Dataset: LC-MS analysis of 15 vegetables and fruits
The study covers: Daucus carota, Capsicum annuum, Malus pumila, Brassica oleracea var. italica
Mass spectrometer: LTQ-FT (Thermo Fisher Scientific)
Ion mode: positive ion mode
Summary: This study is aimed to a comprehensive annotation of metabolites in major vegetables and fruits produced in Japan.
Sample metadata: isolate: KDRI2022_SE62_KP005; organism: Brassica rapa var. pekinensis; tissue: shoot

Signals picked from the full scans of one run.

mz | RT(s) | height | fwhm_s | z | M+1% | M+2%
251.185 | 2840 | 1.1e4 | 48 | - | - | -
677.018 | 2843 | 4.5e4 | 56 | - | - | -
614.738 | 2843 | 3.8e4 | 59 | - | - | -
675.748 | 2843 | 3.7e4 | 56 | - | - | -
612.644 | 2843 | 3.4e4 | 56 | - | - | -
750.202 | 2843 | 3.1e4 | 56 | - | - | -
567.137 | 2843 | 2.6e4 | 13 | - | - | -
747.088 | 2843 | 2.4e4 | 17 | - | - | -
610.565 | 2843 | 1.9e4 | 61 | - | - | -
816.285 | 2843 | 1.6e4 | 17 | - | - | -
453.247 | 2843 | 1.6e4 | 19 | - | - | -
846.063 | 2843 | 1.4e4 | 31 | - | - | -
531.382 | 2843 | 8.9e3 | 17 | - | - | -
530.905 | 2843 | 8.4e3 | 13 | - | - | -
530.932 | 2843 | 5.7e3 | 28 | - | - | -
1149.237 | 2846 | 3.5e4 | 16 | - | - | -
964.829 | 2846 | 2.3e4 | 48 | - | - | -
471.136 | 2846 | 2.1e4 | 22 | - | - | -
671.962 | 2846 | 2.1e4 | 59 | - | - | -
441.967 | 2846 | 1.1e4 | 34 | - | - | -
670.705 | 2846 | 9.8e3 | 73 | - | - | -
145.049 | 2846 | 5.7e3 | 70 | - | - | -
1122.335 | 2850 | 1.2e4 | 37 | - | - | -
477.059 | 2852 | 4.4e4 | 27 | - | - | -
340.079 | 2852 | 4.3e4 | 28 | - | - | -
705.123 | 2852 | 3.6e4 | 13 | - | - | -
323.076 | 2852 | 3.0e4 | 21 | - | - | -
527.103 | 2852 | 2.6e4 | 21 | - | - | -
325.055 | 2852 | 2.6e4 | 28 | - | - | -
297.076 | 2852 | 2.4e4 | 13 | - | - | -
734.075 | 2852 | 2.2e4 | 21 | - | - | -
436.032 | 2852 | 2.0e4 | 25 | - | - | -
530.099 | 2852 | 1.9e4 | 19 | - | - | -
679.149 | 2852 | 1.9e4 | 17 | - | - | -
725.131 | 2852 | 1.9e4 | 17 | - | - | -
452.076 | 2852 | 1.5e4 | 21 | - | - | -
1074.147 | 2852 | 1.1e4 | 13 | - | - | -
481.028 | 2852 | 8.8e3 | 21 | - | - | -
452.213 | 2852 | 6.9e3 | 14 | - | - | -
1038.271 | 2855 | 5.9e4 | 21 | - | - | -
633.108 | 2855 | 5.7e4 | 24 | 1 | 29 | -
479.118 | 2855 | 5.2e4 | 14 | - | - | -
1075.160 | 2855 | 2.9e4 | 17 | - | - | -
1063.213 | 2855 | 2.5e4 | 14 | - | - | -
1065.210 | 2855 | 2.3e4 | 17 | - | - | -
411.049 | 2855 | 1.8e4 | 28 | - | - | -
700.641 | 2855 | 1.6e4 | 14 | - | - | -
360.060 | 2855 | 1.4e4 | 13 | - | - | -
403.138 | 2855 | 7.5e3 | 35 | - | - | -
577.191 | 2859 | 3.4e4 | 17 | - | - | -
416.191 | 2859 | 2.3e4 | 17 | - | - | -
353.122 | 2859 | 1.6e4 | 14 | - | - | -
680.155 | 2859 | 1.6e4 | 17 | - | - | -
404.191 | 2859 | 1.5e4 | 14 | - | - | -
409.089 | 2863 | 4.4e4 | 18 | - | - | -
379.042 | 2863 | 3.6e4 | 28 | - | - | -
651.154 | 2863 | 2.0e4 | 15 | - | - | -
635.121 | 2863 | 1.9e4 | 19 | - | - | -
393.115 | 2863 | 1.4e4 | 18 | - | - | -
363.068 | 2867 | 1.2e4 | 15 | - | - | -
1082.333 | 2870 | 4.7e4 | 18 | 1 | 54 | -
398.193 | 2870 | 3.5e4 | 18 | - | - | -
381.040 | 2870 | 1.1e4 | 18 | - | - | -
839.151 | 2870 | 8.7e3 | 24 | - | - | -
645.099 | 2870 | 8.5e3 | 18 | - | - | -
364.196 | 2874 | 5.7e4 | 18 | - | - | -
195.065 | 2874 | 4.6e4 | 26 | - | - | -
392.227 | 2874 | 2.3e4 | 18 | - | - | -
236.091 | 2874 | 1.9e4 | 26 | - | - | -
447.048 | 2874 | 1.8e4 | 22 | - | - | -
385.126 | 2874 | 1.6e4 | 11 | - | - | -
638.176 | 2874 | 1.1e4 | 18 | - | - | -
406.022 | 2874 | 8.5e3 | 27 | - | - | -
339.107 | 2878 | 6.1e4 | 18 | 1 | 14 | -
1001.310 | 2878 | 4.8e4 | 15 | - | - | -
321.097 | 2878 | 2.7e4 | 15 | - | - | -
598.287 | 2878 | 2.5e4 | 15 | - | - | -
1466.473 | 2878 | 2.4e4 | 15 | - | - | -
568.325 | 2878 | 1.9e4 | 22 | - | - | -
778.142 | 2878 | 1.6e4 | 15 | - | - | -
662.282 | 2881 | 8.8e3 | 17 | - | - | -
968.330 | 2885 | 1.2e4 | 36 | - | - | -
629.243 | 2885 | 1.1e4 | 17 | - | - | -
410.144 | 2890 | 3.4e4 | 21 | - | - | -
427.170 | 2890 | 2.3e4 | 21 | - | - | -
448.100 | 2890 | 1.4e4 | 18 | - | - | -
366.175 | 2894 | 5.1e4 | 18 | - | - | -
899.278 | 2894 | 1.7e4 | 12 | - | - | -
275.185 | 2894 | 1.6e4 | 18 | - | - | -
387.105 | 2894 | 1.6e4 | 18 | - | - | -
837.696 | 2899 | 4.8e4 | 12 | - | - | -
837.445 | 2899 | 2.8e4 | 12 | 2 | 158 | -
688.242 | 2899 | 2.4e4 | 16 | - | - | -
712.245 | 2902 | 4.5e4 | 15 | - | - | -
677.662 | 2902 | 1.3e4 | 16 | - | - | -
446.219 | 2906 | 1.1e4 | 16 | - | - | -
997.388 | 2906 | 9.7e3 | 45 | - | - | -
935.303 | 2906 | 7.0e3 | 14 | - | - | -
369.117 | 2913 | 4.5e4 | 22 | 1 | 20 | -
773.269 | 2913 | 3.6e4 | 36 | - | - | -
